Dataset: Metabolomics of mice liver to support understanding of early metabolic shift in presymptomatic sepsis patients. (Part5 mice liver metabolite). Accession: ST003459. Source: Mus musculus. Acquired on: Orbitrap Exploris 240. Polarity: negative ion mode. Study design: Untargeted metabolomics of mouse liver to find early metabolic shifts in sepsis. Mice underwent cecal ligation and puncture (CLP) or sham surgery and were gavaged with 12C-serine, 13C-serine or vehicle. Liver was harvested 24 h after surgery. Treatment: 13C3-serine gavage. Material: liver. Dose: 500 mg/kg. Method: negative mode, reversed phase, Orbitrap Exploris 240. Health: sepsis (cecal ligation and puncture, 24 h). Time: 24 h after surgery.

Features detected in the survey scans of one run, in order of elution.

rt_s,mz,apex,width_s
424,449.241,3.2e5,3
424,485.217,2.7e5,3
424,344.219,1.8e5,3
424,495.246,1.7e5,3
424,512.237,1.6e5,3
424,376.224,1.5e5,7
424,624.323,1.4e5,3
424,546.307,1.2e5,3
424,573.326,9.6e4,3
424,556.336,9.5e4,3
424,510.331,9.3e4,3
424,380.196,8.6e4,3
424,390.225,7.5e4,3
424,497.335,7.4e4,3
424,508.224,7.3e4,4
424,217.108,6.7e4,3
424,487.214,6.2e4,3
424,514.325,5.8e4,4
424,487.306,5.5e4,3
424,372.178,5.3e4,3
425,364.188,3.4e5,3
425,561.255,2.6e5,5
425,490.268,1.9e5,3
425,483.239,1.8e5,4
425,493.267,1.8e5,4
425,410.189,1.4e5,5
425,463.220,1.4e5,3
425,447.262,1.4e5,5
425,405.215,1.3e5,3
425,398.172,1.3e5,3
425,392.183,1.2e5,3
425,510.258,1.2e5,3
425,437.207,1.0e5,4
425,182.989,8.3e4,7
425,489.208,8.3e4,5
425,285.080,6.0e4,4
425,478.181,5.9e4,3
425,255.088,8.1e4,3
425,348.193,6.6e4,3
425,461.244,6.4e4,3
425,412.186,6.2e4,5
425,175.098,5.6e4,3
426,672.231,4.0e5,3
426,655.241,3.5e5,3
426,825.419,2.0e5,3
426,668.219,1.5e5,3
426,230.986,1.3e5,3
426,144.045,9.0e4,3
426,379.213,8.3e4,3
427,261.134,3.8e5,3
427,227.093,3.5e5,3
427,471.265,2.7e5,3
427,378.203,2.1e5,3
427,488.252,9.0e4,6
427,585.258,7.2e4,3
427,399.160,1.6e5,3
427,754.401,1.1e5,3
427,751.397,1.1e5,3
427,962.009,1.0e5,2
427,408.196,9.1e4,3
427,696.893,7.8e4,3
427,881.483,7.6e4,3
427,72.923,6.5e4,3
428,541.285,1.5e5,3
428,473.298,1.1e5,3
428,303.138,7.5e4,3
428,200.129,6.0e4,3
428,666.420,5.3e4,3
428,490.289,5.1e4,3
429,557.281,8.6e4,3
429,451.166,8.0e4,3
429,427.293,6.5e4,4
429,463.270,6.1e4,3
429,253.145,5.9e4,3
429,552.320,1.1e5,3
430,498.330,2.4e5,3
430,591.315,1.7e5,3
430,486.207,1.3e5,3
430,908.456,1.1e5,3
430,358.198,7.7e4,3
430,257.151,5.4e4,2
431,485.223,2.9e5,3
431,552.214,2.8e5,3
431,371.230,2.0e5,3
431,407.206,1.9e5,3
431,417.236,1.6e5,3
431,588.191,1.6e5,3
431,666.207,1.4e5,3
431,434.226,1.2e5,3
431,598.219,1.1e5,3
431,615.210,1.0e5,3
431,490.217,9.4e4,3
431,424.243,8.9e4,3
431,456.181,8.9e4,3
431,626.338,8.6e4,3
431,558.352,6.7e4,3
431,492.231,5.7e4,3
431,415.237,1.4e5,4
431,195.103,8.3e4,3
431,514.288,8.2e4,2
